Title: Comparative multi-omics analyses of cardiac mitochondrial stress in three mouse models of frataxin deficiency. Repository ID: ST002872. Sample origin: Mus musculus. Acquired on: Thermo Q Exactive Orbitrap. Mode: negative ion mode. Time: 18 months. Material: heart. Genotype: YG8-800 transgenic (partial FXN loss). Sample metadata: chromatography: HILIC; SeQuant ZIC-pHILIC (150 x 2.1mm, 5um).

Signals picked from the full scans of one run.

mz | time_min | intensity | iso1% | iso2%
234.914 | 14.26 | 7.2e4 | - | -
298.931 | 14.26 | 5.7e4 | - | -
330.902 | 14.26 | 5.0e4 | - | -
336.887 | 14.26 | 4.8e4 | - | -
217.035 | 14.26 | 2.7e4 | - | -
175.946 | 14.26 | 2.3e4 | - | -
348.912 | 14.26 | 2.2e4 | - | -
276.895 | 14.26 | 2.0e4 | - | -
665.069 | 14.28 | 2.3e5 | 22 | 8
219.976 | 14.28 | 4.0e4 | - | -
150.001 | 14.28 | 3.9e4 | - | -
410.880 | 14.28 | 2.6e4 | - | -
444.033 | 14.28 | 2.3e4 | - | -
307.080 | 14.28 | 2.3e4 | - | -
154.018 | 14.30 | 1.3e5 | - | -
239.962 | 14.30 | 1.2e5 | - | -
687.050 | 14.30 | 7.3e4 | 25 | -
118.918 | 14.30 | 4.1e4 | - | -
192.911 | 14.30 | 3.3e4 | - | -
204.015 | 14.30 | 2.5e4 | - | -
709.033 | 14.30 | 2.4e4 | - | -
232.979 | 14.30 | 2.1e4 | - | -
159.114 | 14.32 | 1.9e5 | 9 | -
318.511 | 14.32 | 3.6e4 | - | -
177.032 | 14.32 | 3.4e4 | - | -
406.902 | 14.32 | 2.5e4 | - | -
333.031 | 14.32 | 2.2e4 | - | -
261.073 | 14.35 | 1.3e5 | - | -
272.883 | 14.35 | 1.1e5 | - | -
282.957 | 14.35 | 3.0e4 | - | -
353.004 | 14.35 | 2.8e4 | - | -
579.143 | 14.35 | 2.0e4 | - | -
638.031 | 14.37 | 2.1e4 | - | -
387.045 | 14.39 | 1.4e5 | 13 | -
475.061 | 14.39 | 5.8e4 | - | -
447.011 | 14.39 | 4.1e4 | - | -
388.993 | 14.39 | 3.4e4 | - | -
325.071 | 14.41 | 1.1e5 | - | -
262.953 | 14.41 | 1.0e5 | - | -
395.088 | 14.41 | 9.7e4 | - | -
168.981 | 14.41 | 7.6e4 | - | -
311.049 | 14.41 | 5.1e4 | - | -
208.947 | 14.43 | 3.0e4 | - | -
340.930 | 14.43 | 2.5e4 | - | -
427.039 | 14.43 | 2.2e4 | - | -
247.057 | 14.46 | 2.8e5 | 7 | 7
288.950 | 14.46 | 2.3e5 | - | -
210.972 | 14.46 | 1.8e5 | - | -
457.050 | 14.46 | 1.5e5 | - | -
228.921 | 14.46 | 6.4e4 | - | -
229.046 | 14.46 | 6.0e4 | - | -
287.953 | 14.46 | 4.5e4 | - | -
200.965 | 14.46 | 4.3e4 | - | -
366.927 | 14.46 | 3.8e4 | - | -
595.063 | 14.46 | 3.7e4 | - | -
270.939 | 14.46 | 3.5e4 | - | -
557.066 | 14.46 | 2.5e4 | - | -
289.949 | 14.46 | 2.3e4 | - | -
186.965 | 14.48 | 9.4e4 | - | -
546.075 | 14.48 | 7.8e4 | 51 | -
132.995 | 14.48 | 5.8e4 | - | -
209.976 | 14.48 | 4.6e4 | - | -
324.919 | 14.48 | 2.6e4 | - | -
190.966 | 14.48 | 2.5e4 | - | -
122.025 | 14.50 | 2.2e5 | - | -
322.930 | 14.50 | 7.3e4 | - | -
127.004 | 14.50 | 7.1e4 | - | -
171.030 | 14.50 | 2.3e4 | - | -
244.952 | 14.52 | 2.5e5 | - | -
266.900 | 14.52 | 5.9e4 | - | -
334.958 | 14.52 | 4.9e4 | - | -
208.938 | 14.52 | 4.4e4 | - | -
345.024 | 14.52 | 3.8e4 | - | -
359.002 | 14.52 | 3.3e4 | - | -
377.013 | 14.52 | 2.0e4 | - | -
148.964 | 14.52 | 2.0e4 | - | -
388.009 | 14.54 | 6.8e4 | - | -
119.038 | 14.54 | 5.3e4 | - | -
203.056 | 14.54 | 3.4e4 | - | -
404.043 | 14.54 | 2.7e4 | - | -
372.982 | 14.54 | 2.6e4 | - | -
176.926 | 14.57 | 1.4e5 | - | -
371.538 | 14.57 | 1.1e5 | - | -
744.084 | 14.57 | 4.3e4 | - | -
324.909 | 14.57 | 3.1e4 | - | -
282.953 | 14.59 | 2.3e5 | - | -
182.509 | 14.59 | 1.8e5 | - | -
216.919 | 14.59 | 1.5e5 | - | -
254.904 | 14.59 | 1.1e5 | - | -
304.982 | 14.59 | 6.8e4 | - | -
218.944 | 14.59 | 4.6e4 | - | -
253.914 | 14.59 | 4.4e4 | - | -
118.942 | 14.59 | 4.2e4 | - | -
187.025 | 14.59 | 3.0e4 | - | -
308.048 | 14.59 | 2.9e4 | - | -
312.893 | 14.59 | 2.9e4 | - | -
238.891 | 14.59 | 2.8e4 | - | -
332.881 | 14.59 | 2.2e4 | - | -
350.890 | 14.59 | 2.2e4 | - | -
183.011 | 14.59 | 2.0e4 | - | -
98.956 | 14.61 | 2.9e5 | - | -
196.885 | 14.61 | 1.4e5 | - | -
302.966 | 14.61 | 1.4e5 | - | -
272.914 | 14.61 | 9.9e4 | - | -
196.932 | 14.61 | 9.9e4 | - | -
195.927 | 14.61 | 9.0e4 | - | -
252.942 | 14.61 | 7.8e4 | - | -
200.945 | 14.61 | 7.4e4 | - | -
116.983 | 14.61 | 7.4e4 | - | -
175.937 | 14.61 | 6.3e4 | - | -
98.965 | 14.61 | 5.1e4 | - | -
238.901 | 14.61 | 4.9e4 | - | -
176.917 | 14.61 | 4.8e4 | - | -
539.983 | 14.61 | 4.4e4 | - | -
306.998 | 14.61 | 4.1e4 | - | -
218.905 | 14.61 | 3.6e4 | - | -
254.894 | 14.61 | 3.6e4 | - | -
336.868 | 14.61 | 3.4e4 | - | -
485.975 | 14.61 | 3.0e4 | - | -
314.896 | 14.61 | 2.9e4 | - | -
122.976 | 14.61 | 2.7e4 | - | -
320.977 | 14.61 | 2.6e4 | - | -
288.987 | 14.63 | 1.2e5 | - | -
232.010 | 14.63 | 9.1e4 | - | -
178.963 | 14.63 | 6.8e4 | - | -
271.925 | 14.63 | 6.5e4 | - | -
176.933 | 14.63 | 5.9e4 | - | -
97.959 | 14.63 | 4.4e4 | - | -
98.967 | 14.63 | 4.1e4 | - | -
177.032 | 14.63 | 3.9e4 | - | -
348.902 | 14.65 | 1.7e5 | 17 | 12
103.004 | 14.65 | 7.5e4 | - | -
330.892 | 14.65 | 6.8e4 | - | -
272.922 | 14.65 | 6.5e4 | - | -
336.878 | 14.65 | 2.8e4 | - | -
112.955 | 14.65 | 2.4e4 | - | -
344.029 | 14.68 | 8.0e4 | - | -
298.024 | 14.68 | 7.0e4 | - | -
273.883 | 14.68 | 2.9e4 | - | -
160.025 | 14.68 | 2.1e4 | - | -
336.016 | 14.70 | 1.8e5 | - | -
604.070 | 14.70 | 8.2e4 | 26 | -
463.998 | 14.70 | 7.0e4 | - | -
357.998 | 14.70 | 2.8e4 | - | -
291.990 | 14.70 | 2.7e4 | - | -
262.963 | 14.72 | 2.3e4 | - | -
117.929 | 14.72 | 2.2e4 | - | -
246.062 | 14.74 | 1.3e5 | - | -
230.997 | 14.74 | 9.2e4 | - | -
200.986 | 14.74 | 8.3e4 | - | -
354.061 | 14.74 | 6.3e4 | - | -
228.051 | 14.74 | 2.6e4 | - | -
305.023 | 14.74 | 2.2e4 | - | -
561.974 | 14.74 | 2.2e4 | - | -
168.066 | 14.74 | 2.1e4 | - | -
185.045 | 14.74 | 2.0e4 | - | -
138.971 | 14.76 | 2.9e5 | - | -
174.947 | 14.76 | 2.8e5 | - | -
252.924 | 14.76 | 1.1e5 | - | -
176.936 | 14.76 | 6.4e4 | - | -
406.902 | 14.76 | 4.5e4 | - | -
254.991 | 14.76 | 3.5e4 | - | -
330.902 | 14.76 | 3.4e4 | - | -
388.065 | 14.76 | 3.1e4 | - | -
275.017 | 14.76 | 2.8e4 | - | -
172.958 | 14.79 | 1.1e5 | - | -
282.958 | 14.79 | 4.9e4 | - | -
234.914 | 14.79 | 4.3e4 | - | -
116.972 | 14.79 | 3.7e4 | - | -
390.525 | 14.79 | 3.3e4 | - | -
408.891 | 14.79 | 3.0e4 | - | -
336.887 | 14.79 | 2.3e4 | - | -
208.934 | 14.81 | 2.6e4 | - | -
246.981 | 14.81 | 2.0e4 | - | -
304.188 | 14.83 | 2.1e5 | 18 | -
325.071 | 14.83 | 5.1e4 | - | -
191.034 | 14.83 | 3.0e4 | - | -
364.960 | 14.83 | 2.6e4 | - | -
251.961 | 14.83 | 2.4e4 | - | -
232.979 | 14.83 | 2.0e4 | - | -
482.961 | 14.85 | 2.1e5 | 11 | -
230.151 | 14.85 | 8.3e4 | - | -
504.943 | 14.85 | 3.4e4 | - | -
342.143 | 14.85 | 3.0e4 | - | -
354.044 | 14.85 | 2.7e4 | - | -
410.880 | 14.85 | 2.6e4 | - | -
114.936 | 14.87 | 6.5e4 | - | -
281.972 | 14.87 | 2.5e4 | - | -
191.088 | 14.89 | 1.0e5 | - | -
88.012 | 14.89 | 2.3e4 | - | -
199.001 | 14.89 | 1.9e4 | - | -
190.949 | 14.92 | 1.2e5 | - | -
254.981 | 14.92 | 8.6e4 | - | -
119.030 | 14.92 | 3.2e4 | - | -
191.005 | 14.94 | 8.7e4 | - | -
177.048 | 14.94 | 4.1e4 | - | -
377.011 | 14.94 | 1.9e4 | - | -
191.031 | 14.96 | 1.5e5 | - | -
114.936 | 14.96 | 7.0e4 | - | -
191.036 | 14.96 | 5.0e4 | - | -
